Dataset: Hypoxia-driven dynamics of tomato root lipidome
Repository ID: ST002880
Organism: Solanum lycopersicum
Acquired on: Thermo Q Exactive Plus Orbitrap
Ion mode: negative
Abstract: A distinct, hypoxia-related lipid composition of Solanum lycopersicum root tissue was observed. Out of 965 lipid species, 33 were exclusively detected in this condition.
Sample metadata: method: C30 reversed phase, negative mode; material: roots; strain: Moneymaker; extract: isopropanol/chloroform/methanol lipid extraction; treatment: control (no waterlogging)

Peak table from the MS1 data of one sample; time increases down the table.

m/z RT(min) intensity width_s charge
119.923 7.28 1.2e5 129 -
198.864 7.28 1.1e5 140 -
144.928 7.28 8.8e4 44 -
670.446 7.28 8.4e4 8 -
566.346 7.28 7.8e4 16 -
525.380 7.28 6.3e4 22 -
415.881 7.28 5.5e4 36 -
115.916 7.31 9.8e4 8 -
508.341 7.34 4.9e5 11 1
163.896 7.34 6.1e4 33 -
856.534 7.36 5.9e4 32 -
148.938 7.39 1.0e5 241 -
115.915 7.42 1.2e5 40 -
627.412 7.44 6.1e4 21 -
112.946 7.47 1.4e5 17 -
158.911 7.47 9.6e4 33 -
159.041 7.47 8.8e4 11 -
369.174 7.50 1.9e5 17 -
116.969 7.50 6.0e4 25 -
112.998 7.52 7.8e4 31 -
117.924 7.55 1.7e5 80 -
115.924 7.55 1.5e5 160 -
112.988 7.55 1.5e5 36 -
112.981 7.55 1.2e5 17 -
840.540 7.55 7.7e4 25 -
112.945 7.57 1.3e5 27 -
158.908 7.57 9.4e4 36 -
116.931 7.57 7.3e4 39 -
465.304 7.60 1.7e5 10 1
309.207 7.60 1.6e5 11 -
100.925 7.63 4.4e5 22 -
414.172 7.63 2.4e5 17 1
434.047 7.63 1.8e5 11 1
115.959 7.63 1.2e5 21 -
159.039 7.63 1.2e5 11 -
132.899 7.63 6.6e4 45 -
248.960 7.63 6.6e4 10 -
403.307 7.65 1.1e5 19 1
158.969 7.65 1.1e5 22 -
147.920 7.68 2.7e5 231 -
